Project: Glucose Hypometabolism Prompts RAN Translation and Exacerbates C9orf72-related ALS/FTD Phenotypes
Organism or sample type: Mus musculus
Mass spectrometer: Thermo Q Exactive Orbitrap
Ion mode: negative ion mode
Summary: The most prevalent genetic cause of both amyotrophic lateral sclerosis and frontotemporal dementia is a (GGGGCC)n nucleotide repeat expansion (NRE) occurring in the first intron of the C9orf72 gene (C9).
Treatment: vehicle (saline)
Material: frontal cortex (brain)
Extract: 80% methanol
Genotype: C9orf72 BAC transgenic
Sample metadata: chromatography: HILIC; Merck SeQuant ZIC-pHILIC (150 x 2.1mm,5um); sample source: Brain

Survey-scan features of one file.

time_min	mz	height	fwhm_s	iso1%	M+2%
8.09	89.003	1.6e6	6	-	-
8.11	114.056	1.3e6	5	-	-
8.11	90.026	4.2e5	10	-	-
8.13	89.024	3.2e8	11	6	-
8.13	116.072	6.0e6	8	6	-
8.17	89.024	2.8e8	4	-	-
8.17	141.017	3.6e6	6	-	-
8.17	130.087	7.6e5	18	-	-
8.17	151.061	3.9e5	5	-	-
8.19	114.056	3.7e6	10	6	-
8.19	151.026	2.7e6	4	-	-
8.19	282.084	2.2e6	13	11	-
8.23	89.047	9.1e5	7	-	-
8.23	147.030	6.5e5	36	-	-
8.25	129.019	1.6e6	20	-	-
8.25	89.002	9.8e5	6	4	-
8.25	116.035	4.4e5	52	-	-
8.27	217.083	1.5e6	11	7	-
8.29	141.017	4.3e6	28	4	-
8.29	151.061	1.3e6	12	5	-
8.29	217.003	9.7e5	181	9	-
8.31	89.047	5.8e5	12	-	-
8.31	201.025	5.1e5	85	-	-
8.33	303.060	5.4e5	17	12	-
8.33	89.003	5.3e5	7	-	-
8.35	222.135	2.1e6	16	10	-
8.37	152.023	4.9e5	17	-	-
8.39	89.024	1.1e8	7	-	-
8.39	151.026	3.3e7	18	6	-
8.39	119.035	6.2e6	34	-	-
8.39	130.087	7.4e5	7	8	-
8.39	304.036	4.5e5	12	12	-
8.41	128.035	3.0e7	13	0	1
8.41	280.069	2.5e6	13	10	1
8.41	152.002	2.2e6	14	4	5
8.41	116.072	1.0e6	22	-	-
8.43	129.039	1.7e6	13	3	-
8.45	320.062	3.7e6	13	12	3
8.45	302.052	2.3e6	13	-	-
8.45	302.000	4.5e5	14	9	8
8.47	169.017	3.9e5	7	-	-
8.51	155.002	2.1e6	157	-	-
8.51	155.010	1.7e6	7	5	2
8.51	111.020	7.5e5	15	5	-
8.55	220.119	1.2e6	10	10	-
8.55	214.022	7.7e5	10	5	-
8.55	146.082	4.7e5	11	8	-
8.59	142.998	8.7e5	34	5	-
8.59	349.125	5.6e5	6	14	-
8.61	222.135	5.6e6	6	11	1
8.61	187.072	1.9e6	10	7	-
8.61	281.108	9.9e5	6	11	4
8.61	190.036	6.1e5	10	8	-
8.61	263.097	5.5e5	6	11	-
8.63	208.119	2.7e6	7	8	-
8.63	194.103	4.9e5	7	11	-
8.65	89.024	5.4e7	10	-	-
8.67	283.078	7.6e5	13	-	-
8.73	236.005	1.9e6	15	7	2
8.73	91.004	1.2e6	9	4	-
8.73	146.966	3.9e5	7	-	-
8.75	254.015	6.6e6	15	6	2
8.75	180.067	3.6e6	15	9	1
8.75	242.052	3.8e5	12	7	-
8.77	89.024	4.0e7	20	-	-
8.77	105.019	1.2e6	25	3	2
8.77	112.986	9.2e5	38	3	-
8.77	235.954	4.9e5	14	-	-
8.77	140.986	4.0e5	22	-	-
8.81	127.001	1.1e6	26	3	-
8.84	146.046	1.8e6	11	5	-
8.86	144.030	4.0e5	14	5	-
8.94	117.019	6.4e5	24	-	-
8.96	185.022	4.5e6	10	4	1
8.96	203.020	2.0e6	13	7	-
8.96	377.049	1.3e6	9	9	3
8.96	358.987	4.6e5	9	11	-
9.00	116.072	4.8e5	19	-	-
9.05	189.040	1.8e6	11	8	1
9.05	157.037	3.8e5	6	-	-
9.11	89.024	2.6e7	20	-	-
9.13	181.072	1.9e6	14	7	-
9.13	299.008	4.8e5	17	9	6
9.15	124.991	2.6e7	14	2	5
9.15	317.018	2.7e6	14	9	4
9.15	157.037	5.7e5	11	4	-
9.15	307.070	3.9e5	11	7	-
9.17	298.957	1.5e6	15	-	-
9.17	376.934	6.0e5	17	16	15
9.20	116.072	5.0e5	23	-	-
9.24	171.066	9.7e5	13	9	-
9.24	75.009	4.7e5	19	-	-
9.28	173.057	4.3e5	12	7	-
9.30	226.996	1.8e6	43	-	-
9.32	172.958	1.4e6	37	-	-
9.32	130.087	6.9e5	100	-	-
9.34	232.979	3.9e5	37	-	-
9.37	126.905	1.6e6	14	-	-
9.37	228.993	6.3e5	43	6	-
9.39	117.019	7.6e5	29	-	-
